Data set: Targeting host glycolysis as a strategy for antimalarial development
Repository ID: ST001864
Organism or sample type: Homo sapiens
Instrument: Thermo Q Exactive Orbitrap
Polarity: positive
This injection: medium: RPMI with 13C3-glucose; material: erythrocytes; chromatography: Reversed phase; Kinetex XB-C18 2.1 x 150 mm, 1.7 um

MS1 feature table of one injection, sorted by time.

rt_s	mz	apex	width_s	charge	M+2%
58	192.062	1.6e5	7	-	-
58	191.043	1.4e5	3	-	-
58	146.996	1.3e5	6	-	-
58	98.551	1.3e5	6	-	-
58	256.984	1.1e5	3	-	-
58	108.558	1.0e5	3	-	-
58	137.012	9.7e4	4	-	-
58	186.061	8.8e4	3	-	-
58	273.167	8.0e4	4	-	-
59	82.946	2.7e5	6	-	-
59	168.445	2.0e5	7	-	-
59	74.532	1.8e5	7	-	-
59	208.955	1.7e5	5	-	-
59	252.163	1.6e5	7	-	-
59	217.047	1.6e5	12	-	-
59	84.038	1.5e5	7	-	-
59	68.983	1.3e5	6	-	-
59	142.035	1.3e5	7	-	-
59	159.149	1.0e5	7	-	-
59	101.532	7.8e4	3	-	-
59	218.984	3.7e5	4	-	-
59	171.099	3.6e5	11	-	-
59	72.082	3.2e5	9	-	-
59	158.165	2.9e5	7	-	-
59	132.998	2.8e5	6	-	-
59	245.234	2.7e5	5	-	-
59	156.014	2.7e5	7	-	-
59	102.971	2.6e5	11	-	-
59	213.146	2.4e5	11	-	-
59	278.889	2.3e5	5	-	-
59	256.813	2.2e5	6	-	-
59	80.035	2.1e5	8	-	-
59	185.115	2.1e5	12	-	-
59	77.009	1.8e5	7	-	-
59	223.989	1.3e5	3	-	-
59	174.025	1.2e5	5	-	-
59	240.839	1.2e5	5	-	-
59	71.532	1.1e5	5	-	-
59	88.991	1.1e5	5	-	-
59	213.110	1.0e5	9	-	-
59	222.868	1.0e5	3	-	-
59	117.074	9.3e4	6	-	-
59	180.904	9.3e4	4	-	-
59	199.131	8.1e4	7	-	-
59	269.173	7.8e4	3	-	-
60	254.816	2.7e5	6	-	-
60	294.864	1.7e5	4	-	-
60	268.961	1.6e5	4	-	-
60	238.842	1.6e5	5	-	-
60	262.915	1.5e5	8	-	-
60	310.837	1.3e5	4	-	-
60	280.887	1.2e5	3	-	-
60	120.981	1.1e5	8	-	-
60	216.951	1.1e5	3	-	-
60	116.002	8.3e4	4	-	-
60	97.992	3.3e5	9	-	-
60	81.521	3.1e5	9	-	-
60	201.072	1.8e5	7	-	-
60	123.595	1.8e5	12	-	-
60	318.938	1.5e5	4	-	-
60	204.221	1.5e5	3	-	-
60	346.877	1.4e5	5	-	-
60	223.054	1.3e5	5	-	-
60	362.851	1.2e5	4	-	-
60	334.912	1.2e5	3	-	-
60	91.028	1.1e5	9	-	-
60	458.779	1.1e5	4	-	-
60	432.836	1.1e5	3	-	-
60	196.878	9.8e4	7	-	-
60	390.791	8.9e4	4	-	-
60	79.520	7.3e4	5	-	-
61	430.839	1.5e5	4	-	-
61	111.040	1.5e5	5	-	-
61	446.813	1.3e5	4	-	-
61	414.865	1.2e5	3	-	-
61	152.947	1.1e5	4	-	-
61	498.826	1.0e5	3	-	-
61	460.776	1.0e5	3	-	-
61	218.920	9.9e4	5	-	-
61	476.750	9.6e4	3	-	-
61	97.512	8.4e4	9	-	-
62	216.923	2.9e5	7	-	-
62	340.932	1.7e5	5	-	-
62	220.931	1.7e5	6	-	-
62	238.903	1.4e5	5	-	-
62	442.865	1.1e5	4	-	-
62	408.919	1.1e5	3	-	-
62	424.893	3.2e5	5	-	-
62	388.854	3.1e5	6	-	-
62	508.855	2.5e5	5	-	-
62	524.830	2.1e5	5	-	-
62	592.817	1.7e5	5	-	-
62	576.843	1.7e5	4	-	-
62	492.881	1.5e5	5	-	-
62	540.805	1.4e5	5	-	-
62	660.804	1.4e5	4	-	-
62	187.073	1.4e5	10	-	-
62	676.779	1.2e5	3	-	-
62	374.877	1.2e5	3	-	-
62	152.047	9.7e4	4	-	-
62	181.084	9.6e4	3	-	-
62	728.791	8.4e4	3	-	-
63	245.079	3.7e5	12	-	-
63	237.146	2.7e5	13	-	-
63	153.100	2.6e5	10	-	-
63	116.891	2.5e5	9	-	-
63	368.872	2.5e5	7	-	-
63	436.859	2.3e5	5	-	-
63	282.816	2.2e5	6	-	-
63	454.830	2.1e5	7	-	-
63	472.816	2.0e5	5	-	-
63	588.808	1.9e5	5	-	-
63	336.844	1.8e5	5	-	-
63	229.120	1.7e5	9	-	-
63	207.078	1.6e5	10	-	-
63	138.032	1.6e5	10	-	-
63	608.792	1.5e5	4	-	-
63	220.935	1.3e5	4	-	-
63	188.052	1.2e5	7	-	-
63	458.839	1.2e5	5	-	-
63	504.847	1.2e5	3	-	-
63	177.089	1.1e5	7	-	-
63	744.765	1.1e5	3	-	-
63	644.830	1.0e5	3	-	-
63	348.806	1.0e5	5	-	-
63	390.851	9.7e4	3	-	-
63	404.829	8.7e4	3	-	-
63	474.752	8.7e4	5	-	-
63	164.935	8.0e4	7	-	-
64	688.743	3.4e5	5	-	-
64	470.805	3.4e5	6	-	-
64	418.791	3.2e5	6	-	-
64	268.840	3.2e5	7	-	-
64	636.730	3.2e5	5	-	-
64	704.717	3.2e5	5	-	-
64	520.821	2.8e5	6	-	-
64	386.843	2.6e5	6	-	-
64	672.769	2.5e5	5	-	-
64	690.741	2.0e5	5	-	-
64	332.832	2.0e5	7	-	-
64	606.780	1.8e5	5	-	-
64	842.690	1.5e5	5	-	-
64	231.099	1.5e5	9	-	-
64	656.795	1.5e5	4	-	-
64	522.818	1.4e5	5	-	-
64	858.665	1.4e5	3	-	-
64	252.866	1.1e5	5	-	-
64	256.139	9.4e4	5	-	-
64	137.069	9.3e4	5	-	-
64	300.884	7.3e4	3	-	-
64	620.756	3.7e5	6	-	-
64	329.010	3.4e5	6	-	-
64	402.817	3.3e5	6	-	-
64	604.782	3.2e5	6	-	-
64	834.747	3.2e5	5	-	-
64	756.730	3.2e5	5	-	-
64	568.742	3.1e5	5	-	-
64	554.766	2.9e5	6	-	-
64	362.926	2.8e5	6	-	-
64	732.719	2.6e5	5	-	-
64	223.025	2.5e5	6	-	-
64	622.754	2.5e5	5	-	-
64	538.792	2.5e5	5	-	-
64	638.727	2.4e5	5	-	-
64	740.756	2.4e5	5	-	-
64	746.695	2.4e5	5	-	-
64	502.752	2.4e5	5	-	-
64	772.704	2.4e5	6	-	-
64	169.095	2.4e5	8	-	-
64	616.809	2.3e5	4	-	-
64	432.767	2.3e5	4	-	-
64	288.165	2.3e5	10	-	-
64	706.715	2.3e5	5	-	-
64	824.717	2.2e5	5	-	-
64	882.669	2.2e5	3	-	-
64	720.691	2.1e5	5	-	-
64	788.678	2.1e5	5	-	-
64	840.691	2.1e5	5	-	-
64	774.702	2.0e5	5	-	-
64	652.704	1.9e5	5	-	-
64	790.676	1.9e5	5	-	-
64	758.728	1.8e5	4	-	-
64	856.665	1.8e5	4	-	-
64	255.063	1.8e5	9	-	-
64	360.958	1.7e5	5	-	-
64	532.847	1.7e5	3	-	-
64	294.844	1.6e5	3	-	-
64	722.689	1.6e5	5	-	-
64	316.858	1.6e5	7	-	-
64	684.797	1.5e5	3	-	-
64	434.765	1.4e5	3	-	-
64	674.767	1.4e5	4	-	-
64	806.650	1.4e5	3	-	-
64	313.036	1.3e5	5	-	-
64	804.652	1.3e5	3	-	-
64	808.743	1.3e5	3	-	-
64	174.061	1.3e5	8	-	-
64	830.658	1.2e5	3	-	-
64	564.920	1.2e5	3	-	-
64	650.850	1.2e5	3	-	-
